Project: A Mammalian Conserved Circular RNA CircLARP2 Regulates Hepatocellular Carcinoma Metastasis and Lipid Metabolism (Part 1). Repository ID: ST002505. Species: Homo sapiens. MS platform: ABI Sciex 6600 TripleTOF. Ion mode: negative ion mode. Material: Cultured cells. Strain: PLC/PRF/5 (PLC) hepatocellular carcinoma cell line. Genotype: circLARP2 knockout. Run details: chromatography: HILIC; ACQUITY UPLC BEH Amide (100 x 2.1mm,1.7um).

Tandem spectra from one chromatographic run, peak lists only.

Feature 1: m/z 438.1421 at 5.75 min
74.0267 | 9%;
89.0195 | 4%;
113.0225 | 9%;
118.0487 | 100%;
127.0520 | 13%;
144.0493 | 9%;
207.0764 | 4%;
241.0040 | 4%;
259.0806 | 4%;
281.0711 | 9%;
319.0720 | 9%;
319.0870 | 9%;
438.1440 | 17%

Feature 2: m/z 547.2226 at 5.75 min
118.0471 | 5%;
185.0969 | 35%;
211.1055 | 5%;
215.0662 | 5%;
259.0874 | 5%;
267.0984 | 5%;
308.1066 | 5%;
323.1662 | 5%;
397.1613 | 10%;
406.1841 | 100%;
407.1588 | 5%;
407.1900 | 5%;
428.1632 | 15%;
428.1835 | 5%;
547.2152 | 5%

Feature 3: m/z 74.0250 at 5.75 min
74.0255 | 100%

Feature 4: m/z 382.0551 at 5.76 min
78.9590 | 22%;
86.0225 | 4%;
96.9689 | 9%;
120.9687 | 9%;
131.0441 | 9%;
143.0443 | 4%;
161.0541 | 9%;
174.0212 | 4%;
175.0199 | 9%;
241.0105 | 100%

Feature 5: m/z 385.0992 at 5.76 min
44.9973 | 8%;
59.0105 | 3%;
72.9943 | 100%;
74.0243 | 3%;
78.9665 | 3%;
113.0210 | 3%;
118.0456 | 5%;
165.0264 | 3%;
222.0457 | 3%;
241.0040 | 5%;
244.0786 | 3%;
244.0961 | 3%;
244.1093 | 3%;
245.0432 | 5%;
266.0843 | 3%

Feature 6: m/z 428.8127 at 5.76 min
59.0137 | 40%;
72.9919 | 40%;
118.0502 | 100%;
343.2499 | 20%

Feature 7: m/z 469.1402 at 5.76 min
74.0255 | 7%;
113.0240 | 15%;
118.0517 | 100%;
161.0434 | 4%;
469.1387 | 4%

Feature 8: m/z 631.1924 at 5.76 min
134.0465 | 27%;
143.0342 | 3%;
161.0434 | 3%;
169.0305 | 3%;
187.0385 | 3%;
259.0874 | 5%;
328.0368 | 11%;
329.0556 | 3%;
337.0975 | 6%;
346.0463 | 3%;
460.0858 | 9%;
463.1289 | 3%;
469.1356 | 3%;
469.1508 | 3%;
595.1426 | 100%;
596.1406 | 5%;
631.1890 | 39%

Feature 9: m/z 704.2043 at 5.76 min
118.0471 | 10%;
161.0416 | 5%;
215.0600 | 10%;
259.0874 | 100%;
260.0881 | 5%;
268.0799 | 5%;
328.0292 | 5%;
337.1052 | 5%;
378.0826 | 5%;
400.1154 | 10%;
422.0618 | 5%;
422.1080 | 32%;
460.0828 | 10%;
475.0922 | 5%;
504.1033 | 5%;
519.1010 | 5%;
519.1329 | 20%;
563.1497 | 20%;
585.1310 | 5%;
595.1426 | 27%;
596.1337 | 5%;
616.0900 | 5%;
631.1854 | 10%;
632.2131 | 5%;
660.1470 | 10%;
660.1832 | 10%

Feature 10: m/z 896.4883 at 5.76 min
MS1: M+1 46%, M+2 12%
259.0987 | 2%;
595.1392 | 1%;
631.1678 | 1%;
866.4681 | 1%;
893.6371 | 1%;
893.6665 | 1%;
896.4789 | 100%

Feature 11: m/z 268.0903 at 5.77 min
74.0255 | 46%;
81.0453 | 5%;
87.0564 | 3%;
88.0451 | 3%;
118.0486 | 47%;
127.0504 | 100%;
149.0312 | 5%

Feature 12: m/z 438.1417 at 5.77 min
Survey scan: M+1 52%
61.9907 | 8%;
71.0138 | 4%;
74.0255 | 21%;
74.0315 | 4%;
113.0210 | 17%;
118.0517 | 100%;
119.0461 | 4%;
123.0188 | 4%;
127.0488 | 8%;
144.0425 | 4%;
144.9969 | 4%;
147.0157 | 4%;
157.0316 | 4%;
161.0398 | 8%;
169.0341 | 4%;
237.0415 | 4%;
253.0457 | 4%;
259.0964 | 21%;
281.0664 | 12%;
289.0731 | 4%;
319.0744 | 8%;
319.0920 | 8%;
438.1380 | 21%

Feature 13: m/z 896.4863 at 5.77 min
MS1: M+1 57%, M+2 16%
639.3415 | 1%;
866.4596 | 1%;
866.4844 | 1%;
866.5217 | 1%;
893.6243 | 1%;
893.6663 | 1%;
896.4871 | 100%

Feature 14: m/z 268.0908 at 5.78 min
44.9963 | 2%;
74.0243 | 66%;
78.9565 | 100%;
88.0121 | 2%;
96.9662 | 8%;
100.0186 | 8%;
118.0517 | 36%;
127.0488 | 63%;
144.0459 | 6%;
149.0261 | 8%;
149.0347 | 4%;
150.9759 | 4%;
152.9940 | 69%;
171.0056 | 32%;
245.0454 | 4%

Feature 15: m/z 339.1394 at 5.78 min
59.0083 | 6%;
74.0255 | 52%;
110.0354 | 6%;
110.9852 | 6%;
118.0517 | 100%;
119.0523 | 11%;
195.0808 | 11%;
241.0126 | 6%

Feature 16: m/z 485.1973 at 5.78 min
113.0240 | 11%;
131.0810 | 4%;
173.0919 | 100%;
259.0851 | 4%

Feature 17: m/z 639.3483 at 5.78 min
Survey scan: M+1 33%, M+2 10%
173.0956 | 2%;
259.0919 | 1%;
369.1848 | 1%;
414.2435 | 1%;
637.3356 | 1%;
639.3415 | 100%

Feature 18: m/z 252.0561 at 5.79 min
59.0127 | 4%;
72.0299 | 2%;
78.9578 | 89%;
96.9690 | 14%;
100.0244 | 5%;
144.0477 | 4%;
150.9830 | 4%;
152.9942 | 100%;
171.0113 | 45%;
245.0346 | 4%

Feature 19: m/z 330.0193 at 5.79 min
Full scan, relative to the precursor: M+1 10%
61.9886 | 6%;
74.0207 | 13%;
78.9578 | 19%;
88.0399 | 26%;
101.0670 | 6%;
111.0549 | 6%;
118.0533 | 26%;
127.0506 | 6%;
131.0828 | 32%;
141.0699 | 13%;
145.0648 | 19%;
152.9959 | 100%;
159.0792 | 6%;
168.1076 | 6%;
171.0113 | 32%;
173.0921 | 6%;
186.1212 | 13%;
189.0754 | 6%;
244.2961 | 6%;
245.0434 | 67%;
257.1462 | 6%

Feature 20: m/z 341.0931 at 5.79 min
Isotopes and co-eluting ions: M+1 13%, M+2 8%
74.0244 | 22%;
118.0488 | 100%;
152.9959 | 5%;
171.0094 | 5%;
215.0663 | 5%;
245.0434 | 6%;
259.0876 | 5%

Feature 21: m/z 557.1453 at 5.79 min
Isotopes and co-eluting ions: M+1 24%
111.0164 | 2%;
118.0533 | 4%;
152.9994 | 5%;
245.0412 | 100%;
246.0497 | 2%;
259.0899 | 13%

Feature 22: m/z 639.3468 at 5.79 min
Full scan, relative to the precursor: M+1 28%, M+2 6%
245.0412 | 2%;
259.0944 | 1%;
369.1906 | 1%;
639.3422 | 100%

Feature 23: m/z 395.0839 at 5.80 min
61.9941 | 4%;
78.9603 | 8%;
101.0684 | 4%;
118.0472 | 8%;
144.1085 | 4%;
145.0614 | 4%;
152.9942 | 20%;
164.0424 | 4%;
171.0002 | 4%;
172.0584 | 4%;
173.0773 | 4%;
174.0992 | 8%;
218.0916 | 8%;
245.0434 | 100%

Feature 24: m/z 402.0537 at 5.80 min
74.0244 | 12%;
88.0426 | 3%;
118.0488 | 30%;
119.0493 | 6%;
119.0585 | 3%;
120.0495 | 3%;
152.9976 | 26%;
156.0192 | 3%;
171.0039 | 9%;
171.0186 | 3%;
189.0734 | 3%;
245.0434 | 100%;
259.0831 | 3%;
260.0996 | 9%;
261.0977 | 9%;
285.1830 | 3%;
287.1773 | 3%;
328.1669 | 3%

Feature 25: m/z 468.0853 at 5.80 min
88.0360 | 3%;
118.0518 | 7%;
152.9889 | 3%;
152.9994 | 3%;
155.0449 | 7%;
156.0473 | 3%;
245.0456 | 100%;
316.0100 | 3%;
386.0699 | 3%;
386.0947 | 7%;
429.2516 | 3%

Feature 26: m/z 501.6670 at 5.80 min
59.0170 | 14%;
74.0244 | 28%;
78.9479 | 14%;
78.9603 | 100%;
89.0222 | 42%;
114.0497 | 14%;
118.0549 | 70%;
119.0340 | 42%;
119.0539 | 42%;
131.0313 | 14%;
134.0450 | 42%;
153.0028 | 28%;
158.9286 | 14%;
179.0602 | 56%;
245.0368 | 28%;
245.0456 | 56%;
272.9471 | 14%;
280.1252 | 14%;
339.0691 | 14%;
340.0815 | 14%;
346.0648 | 28%;
408.0215 | 28%;
434.1301 | 14%

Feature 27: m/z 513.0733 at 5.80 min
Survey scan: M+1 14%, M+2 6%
152.9942 | 8%;
171.0058 | 2%;
245.0456 | 100%;
246.0408 | 2%

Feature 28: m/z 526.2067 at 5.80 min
118.0533 | 6%;
152.9924 | 5%;
154.0597 | 6%;
171.0076 | 3%;
200.0540 | 3%;
245.0390 | 100%;
259.0854 | 5%;
259.1035 | 3%;
301.1225 | 3%;
386.0809 | 8%;
496.1880 | 5%;
513.0842 | 3%;
526.2103 | 8%

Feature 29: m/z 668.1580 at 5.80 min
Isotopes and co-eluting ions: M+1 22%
245.0478 | 100%;
259.0876 | 44%;
260.0928 | 5%;
314.1145 | 5%;
386.0754 | 72%;
457.0592 | 15%;
504.1164 | 5%;
526.2232 | 5%;
527.1100 | 5%;
527.1293 | 10%

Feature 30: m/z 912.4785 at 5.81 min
245.0478 | 4%;
259.0944 | 3%;
386.0726 | 3%;
386.0919 | 1%;
526.2006 | 1%;
645.1465 | 1%;
668.3393 | 1%;
852.4426 | 1%;
909.5989 | 4%;
909.6201 | 1%;
912.4744 | 100%

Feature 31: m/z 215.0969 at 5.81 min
74.0256 | 100%;
118.0518 | 27%

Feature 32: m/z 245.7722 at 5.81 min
74.0232 | 3%;
78.9591 | 100%;
96.9718 | 8%;
152.9941 | 18%;
153.9986 | 22%;
171.0076 | 12%;
172.0105 | 11%

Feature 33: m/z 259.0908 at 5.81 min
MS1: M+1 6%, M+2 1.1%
74.0244 | 100%;
118.0503 | 90%;
140.0337 | 3%

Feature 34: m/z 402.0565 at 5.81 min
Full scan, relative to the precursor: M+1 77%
74.0244 | 5%;
78.9591 | 5%;
118.0503 | 12%;
152.9924 | 48%;
171.0057 | 14%;
189.0676 | 2%;
245.0434 | 100%;
261.0954 | 2%

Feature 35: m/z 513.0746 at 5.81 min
152.9941 | 11%;
171.0039 | 3%;
245.0412 | 100%

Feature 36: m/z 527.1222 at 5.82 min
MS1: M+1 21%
78.9591 | 2%;
118.0472 | 4%;
152.9924 | 7%;
171.0002 | 2%;
244.2829 | 2%;
245.0434 | 100%;
246.0474 | 2%;
259.0921 | 9%;
386.0864 | 21%;
513.0682 | 2%

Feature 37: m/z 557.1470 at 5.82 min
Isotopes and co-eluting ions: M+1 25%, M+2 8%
118.0518 | 4%;
152.9959 | 5%;
245.0434 | 100%;
259.0921 | 7%;
386.0864 | 3%;
527.2680 | 3%

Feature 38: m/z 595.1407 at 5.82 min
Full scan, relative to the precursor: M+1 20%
107.0376 | 5%;
118.0533 | 9%;
134.0450 | 100%;
152.9993 | 9%;
192.9925 | 9%;
210.9913 | 5%;
216.0669 | 5%;
245.0412 | 38%;
259.0876 | 23%;
328.0422 | 38%;
346.0622 | 18%;
386.0836 | 9%;
431.1081 | 5%;
460.0561 | 9%;
460.0802 | 23%;
593.2661 | 5%

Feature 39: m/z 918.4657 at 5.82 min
118.0487 | 3%;
134.0482 | 17%;
245.0390 | 7%;
259.0854 | 10%;
259.1012 | 7%;
328.0472 | 7%;
460.0771 | 10%;
595.1465 | 60%;
661.2889 | 3%;
888.3656 | 3%;
888.4452 | 52%;
888.4745 | 79%;
888.5206 | 3%;
889.4171 | 10%;
889.4506 | 7%;
900.4471 | 17%;
901.4678 | 3%;
903.4221 | 3%;
918.4689 | 100%

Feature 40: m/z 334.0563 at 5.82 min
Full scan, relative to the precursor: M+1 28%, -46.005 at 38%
74.0268 | 100%;
89.0236 | 40%;
100.0019 | 20%;
109.0399 | 20%;
116.0694 | 40%;
116.0769 | 20%;
121.0770 | 20%;
123.0205 | 40%;
137.0698 | 20%;
138.0702 | 20%;
140.0337 | 20%;
147.0124 | 20%;
158.0335 | 40%;
166.1004 | 60%;
169.0435 | 20%;
178.0932 | 40%;
210.0799 | 20%;
259.0740 | 20%
